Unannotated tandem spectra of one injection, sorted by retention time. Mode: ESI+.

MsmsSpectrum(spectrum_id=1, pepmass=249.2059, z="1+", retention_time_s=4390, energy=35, mz_values=[172.9987, 114.8769, 116.9632, 100.9373, 231.1271, 175.0256], intensity_values=[100, 32, 10, 5, 4, 4])

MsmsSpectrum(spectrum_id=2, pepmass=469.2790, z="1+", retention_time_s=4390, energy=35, mz_values=[307.2125, 451.2685, 215.1929, 415.3269, 433.3812, 233.1808, 341.3015, 323.2883, 213.2146, 159.1706, 377.3636, 145.0100, 359.3181, 275.1941, 231.0911, 173.1116, 171.1140, 305.2396, 299.2237, 243.2292, 281.3345, 397.2605], intensity_values=[100, 38, 33, 31, 24, 17, 13, 12, 11, 10, 8, 8, 7, 7, 7, 7, 7, 6, 6, 6, 6, 6])

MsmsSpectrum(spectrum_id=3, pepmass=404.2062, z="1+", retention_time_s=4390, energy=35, mz_values=[387.0959, 385.8240, 369.2053], intensity_values=[100, 5, 3])

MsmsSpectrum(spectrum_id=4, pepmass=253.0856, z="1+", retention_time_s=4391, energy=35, mz_values=[150.9916, 238.2139, 128.9498, 225.1606, 235.1300, 167.1549, 197.1097, 152.0436, 102.9541, 185.2231, 169.0793, 179.0640, 239.0878], intensity_values=[100, 16, 10, 9, 6, 5, 5, 5, 3, 3, 3, 3, 3])

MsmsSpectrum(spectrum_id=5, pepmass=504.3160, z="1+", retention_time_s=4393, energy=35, mz_values=[469.2119, 325.3215, 486.7405, 486.0251, 458.5511, 239.0632, 436.8631, 402.3217, 460.2408, 327.2060, 295.2961, 449.0763, 490.1406, 352.4010], intensity_values=[100, 30, 28, 16, 5, 4, 4, 4, 4, 3, 3, 2, 2, 2])

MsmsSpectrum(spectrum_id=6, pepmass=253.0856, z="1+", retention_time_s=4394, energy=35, mz_values=[151.0463, 238.1945, 225.1253, 128.9955, 196.9627, 185.1737, 179.0932, 235.1178, 167.0913], intensity_values=[100, 16, 10, 10, 5, 5, 4, 3, 2])

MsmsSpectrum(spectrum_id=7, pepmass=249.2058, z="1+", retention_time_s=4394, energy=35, mz_values=[173.1247, 114.8994, 116.9868, 174.9199, 101.0185, 231.1021], intensity_values=[100, 40, 13, 8, 5, 5])

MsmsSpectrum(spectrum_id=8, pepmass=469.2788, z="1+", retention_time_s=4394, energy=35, mz_values=[307.2856, 451.2773, 415.3091, 215.1518, 433.2975, 233.1479, 341.2012, 323.2561, 213.0989, 231.1806, 377.1950, 158.9929, 173.0031, 201.0469, 305.2540, 275.2778, 349.2444, 171.1294, 359.2484, 185.1289, 299.2287, 287.2823], intensity_values=[100, 36, 34, 29, 22, 15, 13, 11, 10, 10, 9, 9, 9, 8, 8, 7, 7, 7, 7, 6, 6, 6])

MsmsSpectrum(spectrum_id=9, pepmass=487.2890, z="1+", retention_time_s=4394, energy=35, mz_values=[469.2983, 441.2317, 395.4322, 325.2031, 215.1910, 377.3367, 433.3120, 451.1480, 413.1464, 389.2859, 197.2469, 459.2686, 451.9695, 456.4409, 311.1352, 363.3921, 429.1994, 367.2740, 470.0670, 327.2676, 455.2393, 281.1450], intensity_values=[100, 89, 51, 28, 24, 19, 14, 13, 13, 12, 11, 10, 10, 9, 9, 8, 8, 8, 8, 8, 7, 7])

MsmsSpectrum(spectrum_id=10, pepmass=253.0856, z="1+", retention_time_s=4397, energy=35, mz_values=[150.9335, 238.0837, 128.9357, 225.1951, 197.0993, 151.9857, 239.1562, 185.0505, 179.1332, 166.9930, 235.0065], intensity_values=[100, 17, 10, 8, 5, 5, 5, 4, 4, 3, 2])

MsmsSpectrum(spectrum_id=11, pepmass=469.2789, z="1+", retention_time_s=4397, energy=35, mz_values=[307.2015, 451.3086, 215.2163, 415.2820, 433.2793, 233.1824, 341.2296, 323.2375, 159.0660, 213.0943, 275.3066, 173.2042, 359.3471, 295.2570, 239.2080, 287.2884, 305.3057, 145.1292, 171.1205, 377.2149, 183.1074, 251.2582], intensity_values=[100, 35, 25, 25, 20, 18, 13, 11, 10, 8, 7, 7, 7, 6, 5, 5, 5, 5, 5, 5, 5, 5])

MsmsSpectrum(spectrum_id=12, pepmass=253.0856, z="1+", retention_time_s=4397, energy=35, mz_values=[150.9581, 151.9579, 237.9958, 129.0104, 239.0696, 129.9735, 226.1266, 103.0182, 210.9245, 167.0725, 225.1042, 179.1038, 185.0794, 198.1155], intensity_values=[100, 34, 16, 13, 13, 6, 5, 4, 4, 3, 3, 3, 3, 3])

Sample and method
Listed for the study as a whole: Petroselinum crispum, blank sample
Instrument: LTQ-FT (Thermo Fisher Scientific)
Sample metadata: tissue: shoot; cultivar: Paramount; organism: Petroselinum crispum; treatment: greenhouse grown
Title: LC-MS analysis of parsley
